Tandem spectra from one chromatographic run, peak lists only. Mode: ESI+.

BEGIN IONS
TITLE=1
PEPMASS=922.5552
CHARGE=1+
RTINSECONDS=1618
199.8510 23
286.3042 23
340.3153 20
349.3422 35
643.4177 100
644.4506 26
756.2770 23
849.7058 17
885.1294 19
904.4088 18
END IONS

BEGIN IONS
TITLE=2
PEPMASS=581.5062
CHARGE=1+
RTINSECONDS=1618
147.1180 26
163.0168 3
227.0490 4
239.0487 18
295.1120 6
337.0262 100
393.0896 78
413.0580 4
469.1216 33
525.1844 66
END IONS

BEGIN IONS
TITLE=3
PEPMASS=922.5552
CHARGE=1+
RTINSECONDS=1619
424.3766 57
506.1094 23
577.5757 28
606.4792 43
607.2599 51
643.4973 100
794.0469 70
837.4667 27
887.5887 46
893.2136 28
END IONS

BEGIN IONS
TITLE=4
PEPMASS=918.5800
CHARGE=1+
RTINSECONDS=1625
615.1200 6
637.3417 80
638.3544 88
639.2989 100
806.4580 11
816.4955 13
854.4357 8
855.2596 7
900.3199 10
901.7355 14
END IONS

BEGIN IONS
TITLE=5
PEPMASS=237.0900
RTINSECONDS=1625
116.9689 100
134.9795 11
152.9903 3
195.0375 52
END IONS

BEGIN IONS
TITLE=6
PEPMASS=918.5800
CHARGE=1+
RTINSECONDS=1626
310.2476 5
311.3374 13
583.5348 6
591.4542 5
637.4332 52
638.3596 59
639.3640 100
640.0434 5
877.4656 5
900.3999 11
END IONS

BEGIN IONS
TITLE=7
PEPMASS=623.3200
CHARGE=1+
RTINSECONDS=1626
147.1179 3
148.1212 1
244.9987 2
295.1119 1
377.0936 2
378.0982 2
433.1567 10
434.1603 18
435.1627 11
623.3215 100
END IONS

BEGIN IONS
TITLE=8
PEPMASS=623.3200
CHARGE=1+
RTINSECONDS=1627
417.1385 33
433.1591 22
434.1483 34
435.1669 17
510.2158 21
511.2083 36
566.2827 29
567.2517 100
614.8805 15
623.3208 94
END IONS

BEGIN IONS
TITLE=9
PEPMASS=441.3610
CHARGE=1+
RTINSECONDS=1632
297.2356 9
351.2723 10
369.2950 100
423.3704 45
END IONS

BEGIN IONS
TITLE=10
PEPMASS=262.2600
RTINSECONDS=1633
109.0418 12
123.0921 9
135.1564 7
137.1549 9
147.1836 7
149.1546 7
151.1888 11
163.2142 18
175.1553 5
245.2121 100
END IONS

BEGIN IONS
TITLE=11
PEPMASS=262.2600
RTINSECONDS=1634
95.0992 9
123.1361 11
133.1463 8
137.1349 7
147.1688 8
151.1581 12
163.1623 15
165.1516 13
189.2020 8
245.2060 100
END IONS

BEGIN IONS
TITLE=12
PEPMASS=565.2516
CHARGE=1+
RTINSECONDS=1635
215.1394 4
271.2517 9
279.1391 4
309.3242 3
335.2220 17
453.2030 6
509.2116 100
547.4211 5
END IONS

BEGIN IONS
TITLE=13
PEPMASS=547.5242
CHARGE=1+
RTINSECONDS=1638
263.2791 6
268.3329 25
280.2794 100
292.2802 9
392.0228 6
487.4529 13
503.5983 6
529.4377 60
530.3988 65
539.7420 6
END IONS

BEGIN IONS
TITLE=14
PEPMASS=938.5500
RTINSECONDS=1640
318.2957 15
659.3936 15
731.2026 25
772.8792 27
796.7646 29
839.1515 13
882.7444 14
903.7479 40
905.4045 12
920.4980 100
END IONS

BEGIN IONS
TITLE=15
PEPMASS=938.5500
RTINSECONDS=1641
562.3528 54
618.2753 100
630.0164 51
659.5468 49
703.6980 47
704.3788 68
862.6808 58
882.8225 74
920.6897 63
929.2321 56
END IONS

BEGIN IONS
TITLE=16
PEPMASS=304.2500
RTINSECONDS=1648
110.9613 6
111.9662 5
131.8293 5
144.9012 5
153.9930 5
162.1724 5
183.7820 5
195.1649 5
250.0758 6
304.2517 100
END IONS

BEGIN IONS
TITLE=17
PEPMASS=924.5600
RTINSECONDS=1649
488.3254 50
612.6284 42
723.8123 67
826.5059 53
848.5332 42
864.6565 56
866.4731 100
882.3789 71
884.3536 41
906.3040 73
END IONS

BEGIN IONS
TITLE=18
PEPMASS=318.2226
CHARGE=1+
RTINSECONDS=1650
149.1091 8
157.0880 7
206.1682 6
207.2091 6
236.2666 17
241.3064 7
262.9929 100
276.1641 6
300.0927 35
301.3191 86
END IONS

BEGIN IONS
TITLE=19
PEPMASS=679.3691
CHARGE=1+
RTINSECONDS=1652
400.1094 27
494.1118 43
505.5612 28
550.2777 60
605.4059 21
606.2335 24
621.5320 37
623.5217 33
661.6041 100
662.6404 52
END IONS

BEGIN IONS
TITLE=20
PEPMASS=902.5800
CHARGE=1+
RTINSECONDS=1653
311.2817 45
312.3593 31
584.4227 34
594.3028 35
721.4507 36
774.4435 47
804.1251 32
817.6165 66
871.4965 34
885.6759 100
END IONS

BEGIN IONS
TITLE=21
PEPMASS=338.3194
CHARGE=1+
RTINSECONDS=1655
95.0863 100
97.1020 69
109.1020 94
111.1173 66
163.0172 65
172.0080 66
226.0533 65
303.3056 84
320.3032 82
321.3161 66
END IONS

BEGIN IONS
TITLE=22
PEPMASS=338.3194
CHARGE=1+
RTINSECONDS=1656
198.1900 9
212.1296 9
240.2682 12
242.1186 11
266.3058 9
267.3106 52
278.2596 17
282.2464 9
320.3741 90
321.3990 100
END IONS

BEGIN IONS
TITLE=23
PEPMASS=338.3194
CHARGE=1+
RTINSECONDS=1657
212.0610 12
240.1429 14
254.2697 19
267.2218 90
282.1990 13
303.3156 30
306.1469 14
320.3441 80
321.3665 100
322.1643 10
END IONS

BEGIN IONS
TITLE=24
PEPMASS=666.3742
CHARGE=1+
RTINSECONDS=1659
215.1447 3
271.2078 7
279.1167 9
335.1797 12
433.1576 5
453.1257 6
509.1891 37
565.2523 17
621.3151 100
END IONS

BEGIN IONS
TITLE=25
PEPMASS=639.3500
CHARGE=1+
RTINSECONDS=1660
393.0894 4
394.0923 7
395.0943 7
433.1580 3
526.1875 12
527.1902 25
582.2503 23
583.2529 100
END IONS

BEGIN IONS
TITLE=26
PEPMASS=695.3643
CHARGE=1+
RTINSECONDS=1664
229.9342 28
344.6845 33
361.0669 25
414.3173 40
477.3256 26
556.6559 68
619.0147 38
639.4076 47
678.5086 100
683.9555 30
END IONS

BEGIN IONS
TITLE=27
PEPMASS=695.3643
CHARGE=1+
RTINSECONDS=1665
308.3489 24
489.1101 25
579.5186 33
622.3256 31
635.4645 27
637.6417 39
639.3727 76
651.1959 36
677.3912 100
678.7565 43
END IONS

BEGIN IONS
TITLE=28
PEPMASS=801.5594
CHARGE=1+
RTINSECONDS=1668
203.1197 6
219.1340 100
728.5660 9
783.9624 16
784.5793 19
END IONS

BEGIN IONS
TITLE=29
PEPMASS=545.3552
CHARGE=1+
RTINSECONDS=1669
113.1192 4
165.0318 10
165.1010 4
200.0538 4
245.2191 5
275.1886 4
292.3611 4
353.1905 43
489.2592 9
513.2701 100
END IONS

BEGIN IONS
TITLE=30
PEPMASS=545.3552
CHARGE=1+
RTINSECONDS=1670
353.2851 8
489.3533 10
512.5105 6
513.3230 100
527.4037 4
528.3704 8
END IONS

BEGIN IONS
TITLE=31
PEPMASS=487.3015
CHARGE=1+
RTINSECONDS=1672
151.0530 4
217.1005 10
235.1113 17
263.0478 7
281.0718 9
319.1115 48
375.1745 100
431.1674 6
444.2628 6
475.0221 5
END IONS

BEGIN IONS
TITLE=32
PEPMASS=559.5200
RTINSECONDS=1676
145.1427 18
147.8633 17
158.8454 18
192.8027 16
258.7219 16
268.3041 18
503.2350 100
509.1477 16
524.4916 20
559.5150 19
END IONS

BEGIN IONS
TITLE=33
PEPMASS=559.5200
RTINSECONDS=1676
263.0365 10
280.2071 82
444.4629 5
447.4071 4
496.2962 5
503.2821 100
504.4038 13
524.4838 19
541.4739 5
542.6064 30
END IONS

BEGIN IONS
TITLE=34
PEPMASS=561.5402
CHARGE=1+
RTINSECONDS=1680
245.2367 6
263.2422 13
265.1832 6
280.1612 100
282.2212 92
481.3460 5
505.3699 7
526.6613 8
543.4047 15
544.3862 13
END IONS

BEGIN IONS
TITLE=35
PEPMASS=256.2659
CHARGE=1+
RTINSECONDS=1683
138.0793 7
158.1264 12
200.2170 8
201.0690 9
220.2340 24
224.2033 21
227.2029 15
228.2439 6
238.1704 100
239.1038 27
END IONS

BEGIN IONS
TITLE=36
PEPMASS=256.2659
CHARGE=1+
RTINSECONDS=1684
142.1576 10
146.1000 8
172.1665 5
186.0336 9
198.9664 6
200.1218 7
220.1568 15
228.1947 9
238.1886 100
239.1286 13
END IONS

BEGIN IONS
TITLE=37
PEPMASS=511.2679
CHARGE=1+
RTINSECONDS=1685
349.3531 14
421.4335 18
439.3233 58
454.2489 15
455.1254 100
456.1305 7
492.5860 8
493.4178 54
494.4765 21
502.9016 14
END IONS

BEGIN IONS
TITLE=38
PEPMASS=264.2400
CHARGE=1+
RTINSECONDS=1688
81.0853 6
109.0591 10
123.1505 6
149.0677 5
150.0728 8
151.1120 6
164.1110 8
166.1820 8
245.2083 18
246.2025 100
END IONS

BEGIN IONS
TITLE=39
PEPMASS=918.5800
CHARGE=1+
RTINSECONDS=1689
581.2720 5
637.3319 100
638.3618 22
639.4119 15
900.3156 5
901.4283 10
END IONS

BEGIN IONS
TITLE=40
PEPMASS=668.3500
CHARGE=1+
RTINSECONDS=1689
331.1333 29
369.1855 15
377.0947 17
387.1964 66
433.1578 100
583.2636 26
621.3148 3
623.3226 11
639.3264 66
668.3531 11
END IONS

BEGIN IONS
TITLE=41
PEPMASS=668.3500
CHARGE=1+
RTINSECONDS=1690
387.2271 3
433.1917 12
583.3264 5
623.3870 17
639.3651 100
639.9900 5
END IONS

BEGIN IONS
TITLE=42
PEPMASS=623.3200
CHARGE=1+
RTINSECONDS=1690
147.1180 24
148.1214 13
244.9994 19
321.0307 6
377.0948 10
378.0975 10
433.1577 37
434.1607 70
435.1630 36
623.3221 100
END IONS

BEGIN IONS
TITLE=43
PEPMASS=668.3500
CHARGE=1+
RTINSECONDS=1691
387.1873 4
433.1551 12
583.2867 6
623.3841 16
639.3413 100
640.0187 4
END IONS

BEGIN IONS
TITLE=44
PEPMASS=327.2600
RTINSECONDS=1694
95.0863 4
135.1179 5
191.1810 14
201.1652 5
209.1918 16
237.1867 9
255.1976 51
273.2082 100
309.2450 21
327.2556 83
END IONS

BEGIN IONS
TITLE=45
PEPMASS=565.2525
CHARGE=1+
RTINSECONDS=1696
215.1183 4
241.2456 4
271.1499 11
279.0083 6
297.0499 7
335.1501 19
453.1343 7
509.1330 100
556.3727 11
557.0489 3
END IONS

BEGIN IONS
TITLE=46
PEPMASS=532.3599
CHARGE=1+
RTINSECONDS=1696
319.1118 3
375.1749 94
431.2377 100
487.3006 44
532.3586 9
END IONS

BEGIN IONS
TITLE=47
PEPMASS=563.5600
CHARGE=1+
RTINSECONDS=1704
138.8214 5
167.0461 5
204.8549 5
346.6586 5
405.3532 5
451.0880 30
452.0958 8
456.9563 5
507.1518 100
508.1562 27
END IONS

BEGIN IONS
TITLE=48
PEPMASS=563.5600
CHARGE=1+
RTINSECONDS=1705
282.2067 100
285.1465 7
392.3258 4
491.3859 4
503.3246 4
507.1411 50
508.1391 11
527.5215 7
545.4216 14
546.1830 5
END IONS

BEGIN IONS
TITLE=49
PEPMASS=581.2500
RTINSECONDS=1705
147.1181 12
239.0487 11
295.1121 5
337.0264 55
393.0897 70
469.1217 29
525.1843 100
581.2480 98
END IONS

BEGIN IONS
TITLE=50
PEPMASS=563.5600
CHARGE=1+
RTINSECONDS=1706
282.2552 100
284.3410 8
418.8046 7
503.4504 6
507.2234 59
508.2257 20
527.3629 7
545.5284 18
546.7269 6
552.2115 6
END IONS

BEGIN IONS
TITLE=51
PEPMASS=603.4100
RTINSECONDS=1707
540.4637 7
545.3272 100
585.4978 9
588.2770 3
594.6600 11
END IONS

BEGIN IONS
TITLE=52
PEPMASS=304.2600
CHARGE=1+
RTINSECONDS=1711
189.1837 7
191.1593 9
192.1289 10
220.2013 6
244.1170 5
248.1954 12
268.2932 23
269.2437 15
286.2651 34
287.1474 100
END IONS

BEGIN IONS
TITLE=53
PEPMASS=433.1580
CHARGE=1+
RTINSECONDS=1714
215.1969 12
223.0731 7
244.9755 10
271.2844 7
279.1636 26
321.0093 43
322.9193 8
335.1709 43
377.0829 100
415.3422 13
END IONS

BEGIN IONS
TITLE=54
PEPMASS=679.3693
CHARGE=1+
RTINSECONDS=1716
233.2287 35
365.2003 35
400.2505 35
491.4109 35
518.4783 37
586.3448 30
635.4941 38
643.3892 32
662.4066 100
668.0883 36
END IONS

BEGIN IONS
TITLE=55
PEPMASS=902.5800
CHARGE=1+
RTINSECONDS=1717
238.1698 60
511.3392 78
600.6262 45
603.5239 100
623.3727 41
701.3303 38
846.6908 41
857.4292 44
872.0145 39
884.5103 55
END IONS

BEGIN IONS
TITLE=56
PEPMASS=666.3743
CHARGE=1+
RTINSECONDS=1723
271.2078 7
279.1166 8
335.1797 11
433.1572 4
453.1262 6
509.1890 38
565.2519 16
621.3149 100
END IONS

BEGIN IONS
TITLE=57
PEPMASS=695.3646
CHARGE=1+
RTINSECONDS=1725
233.1580 35
299.9174 19
466.3787 29
561.6653 28
621.8899 21
635.0132 24
639.2657 47
657.7720 20
677.5838 70
686.5126 100
END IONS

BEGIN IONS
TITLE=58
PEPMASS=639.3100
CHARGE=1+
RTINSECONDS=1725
331.1334 6
387.1956 5
394.0928 7
395.0945 7
433.1572 7
526.1866 12
527.1906 27
582.2504 25
583.2532 100
639.3167 21
END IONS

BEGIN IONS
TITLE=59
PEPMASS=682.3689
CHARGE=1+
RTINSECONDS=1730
525.1850 13
581.2475 100
637.3100 69
END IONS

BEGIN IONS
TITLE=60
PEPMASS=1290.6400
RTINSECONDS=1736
316.9406 7
668.3291 12
670.1033 13
684.3307 11
685.4962 24
686.2779 100
1010.8169 21
1022.7122 9
1177.5220 9
1187.4105 23
END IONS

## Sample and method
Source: Mus musculus
Acquired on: LTQ Orbitrap Velos
Preparation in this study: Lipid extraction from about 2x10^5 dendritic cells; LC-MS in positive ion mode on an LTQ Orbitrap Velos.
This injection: time: 8 h; material: dendritic cells; method: lipidomics, positive mode, LTQ Orbitrap Velos; treatment: West Nile virus wild type (WNV-NY)
Dataset: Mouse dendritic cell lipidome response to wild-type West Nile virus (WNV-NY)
